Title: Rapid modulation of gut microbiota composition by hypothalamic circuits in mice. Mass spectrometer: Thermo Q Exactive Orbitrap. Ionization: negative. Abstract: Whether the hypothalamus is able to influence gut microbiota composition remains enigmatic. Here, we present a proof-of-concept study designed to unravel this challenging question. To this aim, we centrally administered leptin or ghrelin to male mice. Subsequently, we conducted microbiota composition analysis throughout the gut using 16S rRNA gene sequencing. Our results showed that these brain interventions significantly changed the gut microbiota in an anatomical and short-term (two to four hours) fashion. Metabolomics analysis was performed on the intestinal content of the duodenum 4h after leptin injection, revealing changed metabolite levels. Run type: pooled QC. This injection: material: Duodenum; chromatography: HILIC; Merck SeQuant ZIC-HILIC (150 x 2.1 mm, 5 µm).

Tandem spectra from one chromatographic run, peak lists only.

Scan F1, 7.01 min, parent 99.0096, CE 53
[54.222,0.151]
[71.014,1.000]
[71.550,0.205]
[83.366,0.175]
[88.018,0.196]
[91.991,0.261]

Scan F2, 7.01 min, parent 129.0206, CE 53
[63.890,0.079]
[67.019,0.148]
[84.944,1.000]
[86.113,0.076]
[91.993,0.132]

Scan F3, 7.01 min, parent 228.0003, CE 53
[68.996,0.497]
[79.958,1.000]
[91.993,0.221]
[113.993,0.241]
[119.051,0.145]
[121.031,0.225]
[143.052,0.129]

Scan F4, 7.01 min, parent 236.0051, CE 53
[61.988,1.000]
[65.390,0.030]
[66.848,0.036]
[80.537,0.031]
[81.634,0.038]
[104.499,0.033]
[114.760,0.031]
[123.652,0.033]
[140.557,0.043]
[194.642,0.031]

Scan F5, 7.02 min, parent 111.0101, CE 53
[55.019,0.348]
[60.074,0.344]
[75.008,0.354]
[83.015,1.000]
[83.900,0.328]

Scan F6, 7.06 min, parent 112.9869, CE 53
[68.996,1.000]
[112.987,0.042]

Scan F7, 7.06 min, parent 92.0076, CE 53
[60.089,0.832]
[60.932,0.798]
[65.015,0.929]
[71.046,0.861]
[73.950,0.755]
[81.912,0.817]
[82.911,1.000]
[82.993,0.816]
[84.051,0.912]
[89.007,0.956]

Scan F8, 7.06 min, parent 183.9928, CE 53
[68.996,1.000]
[69.999,0.363]
[91.993,0.066]
[112.987,0.110]
[113.990,0.204]

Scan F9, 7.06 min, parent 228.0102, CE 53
[68.996,0.196]
[71.014,0.083]
[79.958,1.000]
[100.013,0.102]
[112.988,0.129]
[113.993,0.259]
[119.052,0.138]
[143.051,0.158]
[228.009,0.104]

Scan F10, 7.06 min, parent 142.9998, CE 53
[53.003,0.285]
[91.989,1.000]
[91.995,0.583]
[103.957,0.323]
[122.962,0.303]
[141.002,0.337]
[143.000,0.495]

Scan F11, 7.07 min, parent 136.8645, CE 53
[53.901,0.110]
[65.999,0.208]
[91.993,0.447]
[93.035,0.264]
[136.864,1.000]

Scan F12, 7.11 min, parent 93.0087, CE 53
[60.077,0.262]
[65.014,1.000]
[65.999,0.311]
[93.011,0.787]

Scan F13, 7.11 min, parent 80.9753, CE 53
[65.885,0.793]
[68.095,1.000]

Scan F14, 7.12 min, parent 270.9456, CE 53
[78.919,1.000]

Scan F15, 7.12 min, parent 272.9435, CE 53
[80.917,1.000]

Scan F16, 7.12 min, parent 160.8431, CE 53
[59.993,0.191]
[64.043,0.201]
[110.938,0.199]
[128.039,0.193]
[134.952,0.205]
[160.843,1.000]

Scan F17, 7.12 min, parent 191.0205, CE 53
[59.014,0.344]
[71.014,0.997]
[87.009,0.465]
[91.993,0.932]
[102.950,0.498]
[112.990,1.000]

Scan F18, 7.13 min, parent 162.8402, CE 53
[70.066,0.209]
[73.941,0.194]
[91.988,0.238]
[91.993,0.236]
[162.841,1.000]

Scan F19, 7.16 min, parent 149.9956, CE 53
[91.992,0.226]
[106.006,0.476]
[128.994,0.185]
[149.996,1.000]

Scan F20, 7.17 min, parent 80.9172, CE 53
[80.917,1.000]
[80.966,0.015]

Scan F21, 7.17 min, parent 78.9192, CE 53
[78.919,1.000]

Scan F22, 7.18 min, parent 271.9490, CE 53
[78.919,1.000]
[80.917,0.031]

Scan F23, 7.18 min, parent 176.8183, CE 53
[56.969,0.034]
[78.919,1.000]
[91.992,0.066]
[96.001,0.040]
[103.090,0.039]
[176.818,0.327]

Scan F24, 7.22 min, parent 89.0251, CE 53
[55.087,0.017]
[76.940,0.021]
[87.009,0.028]
[89.025,1.000]

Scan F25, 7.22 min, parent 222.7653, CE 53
[58.946,0.025]
[78.919,1.000]
[80.917,0.707]
[91.991,0.078]
[118.884,0.029]
[164.842,0.026]
[189.225,0.028]
[222.766,0.616]

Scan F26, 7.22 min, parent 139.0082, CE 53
[79.958,0.024]
[80.966,1.000]

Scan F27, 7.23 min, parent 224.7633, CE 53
[63.076,0.024]
[76.070,0.024]
[78.919,0.362]
[80.917,1.000]
[87.877,0.034]
[91.993,0.030]
[224.763,0.572]

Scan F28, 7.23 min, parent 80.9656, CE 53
[80.917,1.000]
[80.966,0.052]

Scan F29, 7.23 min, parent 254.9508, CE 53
[61.988,1.000]
[62.985,0.057]
[78.919,0.264]
[80.917,0.188]
[87.009,0.050]
[91.992,0.024]
[175.025,0.022]

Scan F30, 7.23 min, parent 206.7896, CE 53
[60.939,0.044]
[73.990,0.042]
[77.908,0.042]
[78.919,0.571]
[80.917,1.000]
[90.070,0.047]
[91.083,0.049]
[91.992,0.105]
[127.990,0.049]
[206.790,0.194]

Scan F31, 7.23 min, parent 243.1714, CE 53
[63.169,0.333]
[65.234,0.384]
[86.901,0.347]
[91.990,1.000]
[110.270,0.386]
[148.656,0.410]
[185.443,0.379]
[243.171,0.790]

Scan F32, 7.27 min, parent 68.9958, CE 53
[54.220,0.871]
[56.992,0.804]
[57.285,0.836]
[60.120,1.000]

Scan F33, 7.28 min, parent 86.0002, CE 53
[66.169,0.054]
[67.413,0.052]
[67.524,0.058]
[77.211,0.059]
[77.384,0.063]
[86.000,1.000]

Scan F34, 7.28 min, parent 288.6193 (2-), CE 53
[67.650,0.043]
[79.958,0.760]
[80.966,0.060]
[91.989,0.075]
[91.994,0.071]
[96.961,1.000]
[97.964,0.040]
[238.195,0.041]
[288.620,0.131]
[480.279,0.152]

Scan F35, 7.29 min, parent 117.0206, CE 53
[73.030,1.000]
[99.927,0.283]
[117.021,0.279]

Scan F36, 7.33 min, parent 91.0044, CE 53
[53.123,1.000]
[56.814,0.817]
[64.021,0.758]
[66.246,0.761]
[68.451,0.828]
[70.864,0.821]
[74.424,0.808]

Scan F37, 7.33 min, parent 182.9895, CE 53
[68.996,1.000]
[112.987,0.261]

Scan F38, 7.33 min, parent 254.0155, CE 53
[61.988,1.000]

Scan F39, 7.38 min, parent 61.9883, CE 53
[61.988,1.000]

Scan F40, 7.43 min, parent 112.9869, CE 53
[68.996,1.000]
[112.987,0.039]

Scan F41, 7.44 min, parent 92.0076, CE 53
[58.087,0.767]
[59.965,0.893]
[61.021,0.845]
[62.913,1.000]
[66.008,0.832]
[68.101,0.790]
[76.897,0.766]
[78.938,0.847]
[79.979,0.866]
[85.052,0.816]

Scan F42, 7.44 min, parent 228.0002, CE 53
[68.996,1.000]
[71.014,0.638]
[72.018,0.513]
[91.992,0.660]
[100.013,0.644]
[112.989,0.712]
[113.993,0.864]
[119.959,0.331]
[199.131,0.356]

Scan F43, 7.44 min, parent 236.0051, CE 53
[61.988,1.000]
[64.455,0.025]
[69.421,0.021]
[91.989,0.085]
[96.841,0.021]
[114.217,0.023]
[139.318,0.025]
[140.430,0.023]
[158.347,0.023]
[220.492,0.027]

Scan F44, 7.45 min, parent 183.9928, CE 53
[68.996,1.000]
[69.999,0.498]
[80.966,0.141]
[86.960,0.047]
[95.099,0.058]
[112.987,0.118]
[113.990,0.180]

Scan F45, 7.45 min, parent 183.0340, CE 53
[68.996,1.000]
[80.966,0.047]
[112.987,0.288]

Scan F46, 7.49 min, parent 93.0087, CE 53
[50.041,0.271]
[65.015,0.885]
[65.999,0.425]
[93.010,1.000]

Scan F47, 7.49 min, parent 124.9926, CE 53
[79.958,1.000]
[94.982,0.160]
[96.961,0.022]
[106.982,0.046]
[124.993,0.387]

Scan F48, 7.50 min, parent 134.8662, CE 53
[65.015,0.039]
[89.025,0.096]
[91.989,0.066]
[91.994,0.059]
[92.026,0.119]
[127.912,0.028]
[134.867,1.000]

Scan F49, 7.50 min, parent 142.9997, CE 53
[57.290,0.368]
[57.701,0.419]
[91.988,1.000]
[91.993,0.544]
[109.249,0.451]
[143.000,0.661]

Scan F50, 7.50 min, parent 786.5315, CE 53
[78.959,1.000]
[152.997,0.051]
[283.266,0.078]
[284.268,0.073]
[481.107,0.022]

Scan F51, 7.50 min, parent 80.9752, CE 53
[60.904,0.798]
[62.541,0.830]
[62.558,0.827]
[66.184,1.000]

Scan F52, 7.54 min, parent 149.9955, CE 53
[58.359,0.323]
[63.575,0.337]
[73.858,0.361]
[106.006,0.621]
[149.996,1.000]

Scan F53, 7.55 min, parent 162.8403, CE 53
[69.928,0.170]
[91.993,0.257]
[118.994,0.205]
[162.841,1.000]

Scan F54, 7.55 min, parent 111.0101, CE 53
[55.019,0.359]
[83.014,1.000]
[91.992,0.341]
[102.121,0.318]
[111.010,0.449]

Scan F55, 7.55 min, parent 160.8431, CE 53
[91.993,0.619]
[93.251,0.170]
[108.768,0.170]
[117.218,0.200]
[131.957,0.181]
[137.330,0.162]
[160.843,1.000]

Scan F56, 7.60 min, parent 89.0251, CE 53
[52.820,0.017]
[56.120,0.018]
[57.359,0.020]
[67.775,0.021]
[69.844,0.019]
[71.014,0.020]
[74.493,0.017]
[82.480,0.020]
[89.025,1.000]

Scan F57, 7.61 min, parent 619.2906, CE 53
[72.989,0.026]
[78.959,1.000]
[91.990,0.052]
[96.971,0.077]
[113.131,0.035]
[152.997,0.076]
[168.817,0.033]
[339.296,0.041]
[619.292,0.192]

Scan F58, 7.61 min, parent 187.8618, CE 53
[61.988,1.000]
[91.993,0.286]
[109.982,0.107]
[141.870,0.599]
[159.880,0.380]

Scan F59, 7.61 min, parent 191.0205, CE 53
[59.014,0.807]
[71.014,1.000]
[87.926,0.639]
[112.989,0.996]

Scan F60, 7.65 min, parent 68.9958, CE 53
[51.666,0.946]
[61.488,1.000]

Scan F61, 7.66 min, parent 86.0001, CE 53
[68.472,0.052]
[83.075,0.052]
[86.000,1.000]

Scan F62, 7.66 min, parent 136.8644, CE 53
[91.988,0.076]
[91.993,0.080]
[93.035,0.080]
[136.864,1.000]

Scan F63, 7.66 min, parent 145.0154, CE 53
[60.931,0.245]
[64.944,0.238]
[73.936,0.256]
[91.993,1.000]

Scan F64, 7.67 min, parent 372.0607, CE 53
[79.958,1.000]
[80.966,0.110]
[90.971,0.032]
[91.989,0.051]
[91.994,0.056]
[106.982,0.178]
[126.033,0.036]
[158.167,0.035]
[180.034,0.230]

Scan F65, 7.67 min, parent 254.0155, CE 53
[61.988,1.000]
[63.993,0.462]
[91.992,0.108]
[99.992,0.051]
[102.873,0.054]
[182.983,0.059]
[182.998,0.059]
[201.890,0.051]
[202.888,0.066]
[212.198,0.053]

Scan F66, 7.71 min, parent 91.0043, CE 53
[66.669,0.675]
[70.265,1.000]
[75.855,0.756]
[80.517,0.860]
[85.834,0.811]
[86.618,0.810]

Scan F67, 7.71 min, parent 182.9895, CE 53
[68.996,1.000]
[112.987,0.263]

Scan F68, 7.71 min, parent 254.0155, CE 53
[61.988,1.000]

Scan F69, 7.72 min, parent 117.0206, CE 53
[73.030,1.000]
[91.989,0.208]
[91.995,0.158]
[99.927,0.103]
[117.021,0.306]

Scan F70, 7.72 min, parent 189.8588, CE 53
[61.988,1.000]
[91.989,0.139]
[143.867,0.432]
[161.877,0.358]

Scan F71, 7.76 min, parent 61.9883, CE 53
[61.988,1.000]

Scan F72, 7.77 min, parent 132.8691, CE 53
[55.034,0.021]
[68.996,0.336]
[71.014,0.039]
[72.899,0.025]
[73.995,0.023]
[91.992,0.065]
[112.987,0.051]
[115.005,0.047]
[122.849,0.022]
[132.869,1.000]

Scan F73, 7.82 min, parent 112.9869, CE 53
[68.996,1.000]
[112.987,0.035]

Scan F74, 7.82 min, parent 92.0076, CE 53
[51.030,1.000]
[53.979,0.933]
[67.002,0.925]

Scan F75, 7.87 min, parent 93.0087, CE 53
[60.105,0.211]
[64.007,0.338]
[65.015,0.439]
[66.836,0.211]
[76.250,0.182]
[93.011,1.000]

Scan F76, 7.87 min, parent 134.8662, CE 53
[65.015,0.061]
[89.025,0.038]
[91.992,0.095]
[92.026,0.157]
[115.862,0.026]
[134.867,1.000]

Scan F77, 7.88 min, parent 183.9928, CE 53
[62.991,0.034]
[68.996,1.000]
[69.999,0.505]
[91.992,0.244]
[101.856,0.042]
[112.987,0.158]
[113.991,0.216]

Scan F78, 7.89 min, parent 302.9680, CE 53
[87.009,1.000]
[91.990,0.507]
[115.005,0.267]
[126.906,0.281]
[146.014,0.217]
[219.776,0.234]
[299.861,0.245]

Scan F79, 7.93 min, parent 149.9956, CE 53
[55.788,0.178]
[63.652,0.228]
[76.314,0.234]
[82.439,0.228]
[106.006,0.318]
[124.858,0.232]
[137.680,0.220]
[149.995,1.000]

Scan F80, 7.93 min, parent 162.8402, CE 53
[54.316,0.055]
[56.879,0.073]
[58.920,0.058]
[63.690,0.057]
[66.256,0.072]
[68.772,0.067]
[76.480,0.064]
[91.990,0.081]
[162.841,1.000]

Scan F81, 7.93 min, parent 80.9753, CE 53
[58.380,0.962]
[63.405,1.000]
[72.339,0.898]

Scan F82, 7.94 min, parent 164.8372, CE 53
[91.992,0.240]
[110.053,0.149]
[130.982,0.114]
[164.837,1.000]

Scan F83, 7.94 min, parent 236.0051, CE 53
[61.988,1.000]
[64.040,0.046]
[91.992,0.090]
[177.140,0.047]

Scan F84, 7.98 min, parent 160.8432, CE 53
[62.014,0.021]
[69.182,0.021]
[71.112,0.030]
[80.294,0.026]
[86.711,0.033]
[107.231,0.023]
[160.843,1.000]

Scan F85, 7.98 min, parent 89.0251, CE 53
[66.167,0.020]
[71.014,0.034]
[89.025,1.000]

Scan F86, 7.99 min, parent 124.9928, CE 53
[79.958,0.020]
[80.966,1.000]

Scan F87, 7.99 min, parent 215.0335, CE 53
[61.988,0.709]
[107.140,0.069]
[122.896,1.000]
[127.856,0.065]
[186.899,0.156]
[194.159,0.061]

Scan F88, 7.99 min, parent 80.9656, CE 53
[63.962,0.012]
[80.966,1.000]

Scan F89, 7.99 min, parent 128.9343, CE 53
[84.944,1.000]
[121.632,0.115]

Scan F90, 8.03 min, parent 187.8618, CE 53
[61.988,1.000]
[70.077,0.059]
[88.934,0.047]
[91.991,0.132]
[141.870,0.604]
[159.880,0.427]
[162.209,0.054]
[187.862,0.070]

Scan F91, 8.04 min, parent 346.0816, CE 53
[80.966,1.000]
[91.990,0.036]

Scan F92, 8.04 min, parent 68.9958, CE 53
[56.631,0.875]
[66.708,1.000]

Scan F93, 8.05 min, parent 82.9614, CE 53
[69.791,0.046]
[82.961,1.000]

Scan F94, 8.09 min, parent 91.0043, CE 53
[56.535,0.865]
[59.746,0.833]
[73.978,1.000]
[87.039,0.930]

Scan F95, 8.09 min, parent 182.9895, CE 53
[68.996,1.000]
[112.987,0.260]

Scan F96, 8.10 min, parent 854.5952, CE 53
[78.959,1.000]
[86.033,0.093]
[91.992,0.796]
[171.051,0.112]
[174.797,0.103]
[234.170,0.115]
[243.213,0.097]
[780.168,0.119]
[795.573,0.165]

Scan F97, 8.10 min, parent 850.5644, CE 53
[78.959,1.000]
[91.993,0.848]
[142.905,0.113]
[170.089,0.108]
[208.955,0.127]
[255.232,0.126]
[780.110,0.135]
[790.544,0.367]
[850.564,0.397]

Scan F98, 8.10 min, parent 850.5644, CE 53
[78.959,0.675]
[91.990,1.000]
[114.989,0.125]
[205.866,0.131]
[227.934,0.140]
[281.247,0.151]
[792.548,0.164]
[842.975,0.156]

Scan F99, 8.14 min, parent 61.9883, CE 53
[61.988,1.000]

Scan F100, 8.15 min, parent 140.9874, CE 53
[52.984,0.886]
[59.047,0.839]
[78.956,0.757]
[81.894,0.694]
[91.993,1.000]
[92.961,0.733]
[104.003,0.833]
